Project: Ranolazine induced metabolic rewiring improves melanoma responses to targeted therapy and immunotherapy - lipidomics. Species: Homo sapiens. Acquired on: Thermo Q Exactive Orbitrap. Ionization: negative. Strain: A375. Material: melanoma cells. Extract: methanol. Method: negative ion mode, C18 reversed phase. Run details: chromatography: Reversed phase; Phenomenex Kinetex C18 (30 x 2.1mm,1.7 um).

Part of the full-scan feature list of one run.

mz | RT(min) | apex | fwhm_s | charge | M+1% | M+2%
562.8809 | 0.25 | 8.9e5 | 6 | - | - | -
700.8648 | 0.25 | 8.8e5 | 6 | - | - | -
424.8990 | 0.25 | 8.4e5 | 5 | - | - | -
318.8514 | 0.25 | 7.9e5 | 7 | - | - | -
680.8143 | 0.25 | 7.8e5 | 5 | - | - | -
260.8926 | 0.25 | 7.7e5 | 7 | - | - | -
538.8368 | 0.25 | 7.6e5 | 6 | - | - | -
179.0554 | 0.25 | 7.2e5 | 6 | - | - | -
400.8544 | 0.25 | 7.1e5 | 6 | - | - | -
176.9273 | 0.25 | 7.0e5 | 7 | - | - | -
482.8574 | 0.25 | 7.0e5 | 6 | - | - | -
538.7719 | 0.25 | 6.9e5 | 6 | - | - | -
760.8207 | 0.25 | 6.8e5 | 5 | - | - | -
376.8100 | 0.25 | 6.7e5 | 7 | - | - | -
596.7311 | 0.25 | 6.6e5 | 5 | - | - | -
176.9094 | 0.25 | 6.4e5 | 8 | - | - | -
536.7746 | 0.25 | 5.8e5 | 6 | - | - | -
704.8590 | 0.25 | 5.7e5 | 6 | - | - | -
564.8971 | 0.25 | 5.3e5 | 6 | - | - | -
424.9344 | 0.25 | 4.1e5 | 7 | - | - | -
654.6903 | 0.25 | 3.8e5 | 5 | - | - | -
540.7691 | 0.25 | 3.8e5 | 5 | - | - | -
378.8068 | 0.25 | 3.8e5 | 7 | - | - | -
478.8156 | 0.25 | 3.8e5 | 7 | - | - | -
598.7284 | 0.25 | 3.5e5 | 6 | - | - | -
518.7686 | 0.25 | 3.5e5 | 6 | - | - | -
762.8169 | 0.25 | 3.3e5 | 5 | - | - | -
416.8284 | 0.25 | 2.1e5 | 10 | - | - | -
305.0234 | 0.27 | 2.2e7 | 7 | 1 | 10 | 2
469.0295 | 0.27 | 1.5e7 | 7 | 1 | 13 | 3
362.9821 | 0.27 | 1.2e7 | 8 | 1 | 9 | 30
282.9580 | 0.27 | 1.1e7 | 7 | - | - | -
280.9789 | 0.27 | 8.6e6 | 7 | 1 | 6 | 32
444.9851 | 0.27 | 7.2e6 | 7 | 1 | 14 | 32
364.9610 | 0.27 | 6.5e6 | 8 | - | - | -
526.9883 | 0.27 | 5.0e6 | 7 | - | - | -
446.9643 | 0.27 | 3.6e6 | 7 | - | - | -
502.9440 | 0.27 | 3.6e6 | 7 | - | - | -
608.9918 | 0.27 | 3.4e6 | 7 | 1 | 14 | 27
198.9750 | 0.27 | 3.2e6 | 8 | - | - | -
